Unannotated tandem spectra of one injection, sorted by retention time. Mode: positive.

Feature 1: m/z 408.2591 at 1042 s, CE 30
<mzs>78.9758 97.0647 138.9616 195.1232</mzs>
<intensities>822 999 836 880</intensities>

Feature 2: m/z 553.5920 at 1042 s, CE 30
<mzs>59.0601 91.6828 207.2313</mzs>
<intensities>999 957 936</intensities>

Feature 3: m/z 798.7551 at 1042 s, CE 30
<mzs>102.1274 184.0736 238.2529 239.2560 250.2528 251.2561 252.2601 268.2638 269.2670 606.6110 616.6028 617.6051 618.6104 619.6213 620.6245 636.6227</mzs>
<intensities>165 31 170 141 999 835 216 90 62 58 41 86 274 51 100 49</intensities>

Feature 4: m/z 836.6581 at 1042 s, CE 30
<mzs>92.9626 93.0739 184.0729 186.0775 470.3057 836.6572</mzs>
<intensities>56 5 26 5 7 999</intensities>

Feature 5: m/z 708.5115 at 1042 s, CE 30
<mzs>439.2061 495.2672 551.3287 607.3909 663.4549</mzs>
<intensities>190 987 999 635 342</intensities>

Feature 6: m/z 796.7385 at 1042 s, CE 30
<mzs>238.2526 250.2527 251.2569 268.2632 384.3831 604.6024 616.6020 618.6179 634.6124</mzs>
<intensities>169 999 53 78 31 41 193 76 38</intensities>

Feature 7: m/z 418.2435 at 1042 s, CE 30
<mzs>59.0603 76.0304 88.1119 102.1273 105.0880 159.0533</mzs>
<intensities>644 415 999 613 481 442</intensities>

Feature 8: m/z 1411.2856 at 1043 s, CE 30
<mzs>173.0804 540.1689 706.3890 739.5165</mzs>
<intensities>999 647 672 742</intensities>

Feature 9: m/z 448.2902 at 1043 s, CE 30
<mzs>59.0601 88.1117 97.0649 211.2413</mzs>
<intensities>335 999 228 198</intensities>

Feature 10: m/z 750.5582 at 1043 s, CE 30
<mzs>79.1584 88.1119 209.3643 249.3250 359.5545 404.0795</mzs>
<intensities>58 999 52 55 56 68</intensities>

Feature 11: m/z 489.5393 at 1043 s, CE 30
<mzs>57.0604 59.0603 69.0698 71.0854 83.0856 88.1119 97.1013 111.1169 192.0708 351.7544</mzs>
<intensities>280 697 483 700 474 636 999 946 263 358</intensities>

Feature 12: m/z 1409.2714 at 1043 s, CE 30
<mzs>180.4866 223.2636 908.4095</mzs>
<intensities>999 933 936</intensities>

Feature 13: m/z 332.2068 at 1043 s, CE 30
<mzs>87.8789 88.1123 169.0861 169.1589</mzs>
<intensities>585 999 709 573</intensities>

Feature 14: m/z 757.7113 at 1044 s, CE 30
<mzs>89.9300 99.9032 156.1853 174.9742 182.0521 200.1743 212.9419 224.1535 225.8356 243.2343 254.9918 265.2692 276.7719 309.8175 368.1361 427.0781 497.8617 547.5276 552.6160 563.7677 593.9692 689.6392</mzs>
<intensities>795 781 762 801 821 813 793 999 828 985 907 803 824 866 779 845 767 853 916 828 793 791</intensities>

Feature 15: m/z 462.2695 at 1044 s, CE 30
<mzs>57.0698 88.1118 88.1230 97.1014 102.1271</mzs>
<intensities>491 999 375 350 496</intensities>

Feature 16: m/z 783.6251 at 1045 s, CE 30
<mzs>88.1120 112.1401 184.0741 201.1967 224.0471</mzs>
<intensities>999 259 766 289 242</intensities>

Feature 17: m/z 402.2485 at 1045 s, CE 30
<mzs>64.0246 88.1119 102.1275 153.8357</mzs>
<intensities>369 999 480 317</intensities>

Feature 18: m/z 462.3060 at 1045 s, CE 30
<mzs>56.0230 57.0698 59.0601 83.0853 88.1122 97.1011 102.1275 124.8350 323.7329</mzs>
<intensities>336 502 432 403 999 779 558 330 305</intensities>

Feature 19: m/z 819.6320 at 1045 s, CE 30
<mzs>145.1019 184.0731 185.0766 532.5507 652.4258</mzs>
<intensities>55 999 73 59 56</intensities>

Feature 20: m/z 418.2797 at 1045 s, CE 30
<mzs>59.0605 88.1118 102.1275 266.1605</mzs>
<intensities>597 999 350 380</intensities>

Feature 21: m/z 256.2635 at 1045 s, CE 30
<mzs>74.3401 175.1160 194.0098 256.2630</mzs>
<intensities>108 115 149 999</intensities>

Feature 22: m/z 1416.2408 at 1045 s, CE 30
<mzs>184.0743 203.1833 227.1776 308.1578 404.1232 420.4325 438.9276 448.8051 480.0899 546.6348</mzs>
<intensities>999 863 933 848 846 835 831 773 851 745</intensities>

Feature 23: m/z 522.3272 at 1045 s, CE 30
<mzs>69.0698 72.9511 157.8796 276.0601</mzs>
<intensities>834 856 775 999</intensities>

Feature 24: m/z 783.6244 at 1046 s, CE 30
<mzs>88.1118 108.9059 184.0732 190.9821 199.0827 297.9222 370.9579 438.9855 530.3345 556.1870</mzs>
<intensities>999 112 328 111 118 102 117 128 119 123</intensities>

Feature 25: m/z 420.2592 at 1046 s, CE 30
<mzs>56.0006 68.3973 69.2541 73.5452 88.6683 99.0444 99.7430 133.5703 369.8673</mzs>
<intensities>748 794 651 856 747 999 766 778 808</intensities>

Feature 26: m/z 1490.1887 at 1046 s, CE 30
<mzs>353.3069 354.3112 605.5861 1162.2684</mzs>
<intensities>550 97 999 91</intensities>

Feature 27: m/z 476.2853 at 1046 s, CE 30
<mzs>59.3654 75.0726 88.1119</mzs>
<intensities>858 653 999</intensities>

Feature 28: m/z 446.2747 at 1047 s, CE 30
<mzs>61.1192 88.1119 101.5735 102.1278 104.2580 258.8696 358.5110</mzs>
<intensities>242 999 223 252 245 223 249</intensities>

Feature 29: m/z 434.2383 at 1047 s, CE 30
<mzs>59.0602 74.0965 88.1118 140.0061 327.7817 343.2895 366.1405</mzs>
<intensities>487 359 999 286 399 326 334</intensities>

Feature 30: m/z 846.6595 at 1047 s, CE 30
<mzs>99.6811 102.1278 107.8252 124.4630 184.0734 271.9927</mzs>
<intensities>294 617 265 306 999 291</intensities>

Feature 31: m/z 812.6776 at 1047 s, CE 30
<mzs>88.1118 164.8783 184.0739 204.9302 212.7841 250.2534 317.3203 411.3875 616.6010 638.8993 671.6016</mzs>
<intensities>316 124 491 102 108 999 107 163 209 110 465</intensities>

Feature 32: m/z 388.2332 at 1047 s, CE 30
<mzs>55.0516 88.1117 191.0803 263.7328</mzs>
<intensities>201 999 204 193</intensities>

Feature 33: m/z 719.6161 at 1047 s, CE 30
<mzs>79.9576 125.8792 535.3498 579.5649 659.5963 719.6152</mzs>
<intensities>58 9 8 10 30 999</intensities>

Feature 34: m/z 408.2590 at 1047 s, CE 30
<mzs>61.6396 83.7044 85.0296 101.0598 137.5607 195.1239</mzs>
<intensities>660 769 706 978 761 999</intensities>

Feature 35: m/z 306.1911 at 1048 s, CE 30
<mzs>87.9197 104.9409 113.0597 200.1202</mzs>
<intensities>999 742 908 913</intensities>

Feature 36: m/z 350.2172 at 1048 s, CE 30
<mzs>97.0647 101.0604 152.1989 338.4011</mzs>
<intensities>953 999 946 909</intensities>

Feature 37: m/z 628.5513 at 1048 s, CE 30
<mzs>78.0344 89.0596 133.0859 177.1121 290.3101 342.7553 352.6933 369.2977 370.3087 383.3150 509.4568</mzs>
<intensities>309 999 865 306 304 318 295 502 431 393 475</intensities>

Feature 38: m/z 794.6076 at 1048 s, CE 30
<mzs>101.1411 132.1383 184.0741 250.2524 268.2645 322.8176 486.9620 670.6125 794.6031</mzs>
<intensities>71 118 162 999 70 73 69 223 364</intensities>

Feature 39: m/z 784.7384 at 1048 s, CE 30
<mzs>88.1119 184.0736</mzs>
<intensities>999 88</intensities>

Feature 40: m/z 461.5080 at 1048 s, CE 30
<mzs>57.0698 59.0604 69.0697 71.0854 83.0856 85.1006 88.1120 97.1012 102.1275 111.1171 160.0712 172.8847 175.1562 193.8118 247.1226</mzs>
<intensities>378 999 418 432 409 362 634 571 440 432 270 325 265 268 272</intensities>

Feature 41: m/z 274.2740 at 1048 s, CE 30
<mzs>65.9289 113.0592 193.1218 239.1285 256.2603 274.2748</mzs>
<intensities>92 155 126 99 103 999</intensities>

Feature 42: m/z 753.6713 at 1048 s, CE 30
<mzs>121.1026 141.1723 184.0734 327.8262 438.1422</mzs>
<intensities>706 653 999 663 712</intensities>

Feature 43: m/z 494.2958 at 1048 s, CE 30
<mzs>53.3369 59.0603 200.7064</mzs>
<intensities>534 999 537</intensities>

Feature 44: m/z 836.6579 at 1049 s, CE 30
<mzs>92.9624 184.0720 192.2204 692.8796 836.6578</mzs>
<intensities>54 95 19 22 999</intensities>

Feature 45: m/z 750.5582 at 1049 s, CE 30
<mzs>88.1119 145.9650 503.3121</mzs>
<intensities>999 31 35</intensities>

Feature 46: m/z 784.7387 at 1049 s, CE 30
<mzs>88.1119 89.1153 164.0095 184.0733 560.3303</mzs>
<intensities>999 64 52 82 39</intensities>

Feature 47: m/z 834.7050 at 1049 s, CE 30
<mzs>184.0731 185.0765 186.0776</mzs>
<intensities>999 240 115</intensities>

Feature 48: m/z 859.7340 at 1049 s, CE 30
<mzs>184.0730 212.1747 250.2527 634.6131 636.9071</mzs>
<intensities>999 390 647 442 415</intensities>

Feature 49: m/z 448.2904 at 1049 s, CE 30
<mzs>53.2653 59.0603 61.3611 71.7398 88.1120 174.2990 223.5807 381.1202</mzs>
<intensities>156 269 139 125 999 148 141 163</intensities>

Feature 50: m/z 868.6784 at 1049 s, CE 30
<mzs>184.0731 868.6826</mzs>
<intensities>999 558</intensities>

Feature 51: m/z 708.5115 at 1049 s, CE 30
<mzs>192.1156 495.2650 551.3285 607.3895 663.4533</mzs>
<intensities>95 917 999 808 284</intensities>

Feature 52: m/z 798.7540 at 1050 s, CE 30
<mzs>102.1274 184.0737 194.1036 238.2526 250.2525 251.2572 252.2606 338.1930 593.0905 618.6186</mzs>
<intensities>999 262 80 141 683 288 83 75 91 176</intensities>

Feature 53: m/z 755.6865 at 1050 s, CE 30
<mzs>116.8064 183.5074 184.0718</mzs>
<intensities>701 667 999</intensities>

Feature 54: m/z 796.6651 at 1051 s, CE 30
<mzs>102.0312 184.0744 190.8504 238.2534 250.2527 251.2541 268.2643 459.7742 562.8331 616.6037 618.6183 714.4395</mzs>
<intensities>44 56 46 150 999 49 73 50 55 201 127 47</intensities>

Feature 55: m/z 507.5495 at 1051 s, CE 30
<mzs>55.9750 59.0603 59.9589 69.0699 71.0855 83.0854 88.1122 111.1159 444.4470</mzs>
<intensities>317 786 313 379 651 375 999 450 395</intensities>

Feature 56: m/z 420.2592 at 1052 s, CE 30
<mzs>59.0603 60.1057 64.5275 84.5921 86.6044 88.1118 138.9474 187.7271 215.7212 226.4834</mzs>
<intensities>699 452 464 467 441 999 509 458 454 458</intensities>

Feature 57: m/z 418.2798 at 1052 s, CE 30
<mzs>59.0604 88.1121 102.1273 200.1048 222.1512</mzs>
<intensities>401 999 394 273 258</intensities>

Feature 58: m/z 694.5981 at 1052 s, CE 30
<mzs>75.7687 88.1118 122.6875 126.3229 151.9332</mzs>
<intensities>822 999 787 776 803</intensities>

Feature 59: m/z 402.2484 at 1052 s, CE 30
<mzs>80.3002 88.1120 156.8267</mzs>
<intensities>261 999 265</intensities>

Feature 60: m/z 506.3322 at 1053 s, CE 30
<mzs>88.1119 189.0649</mzs>
<intensities>999 205</intensities>

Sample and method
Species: Caenorhabditis elegans
Instrument: Thermo Orbitrap ID-X Tribrid
Time: day 1 adult
Method: positive mode lipidomics, C18
Material: whole worms (day 1 adults)
Genotype: wild type
Medium: NGM plates with OP50, 51 mM NaCl
Run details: sample source: C.Elegans tissue
Data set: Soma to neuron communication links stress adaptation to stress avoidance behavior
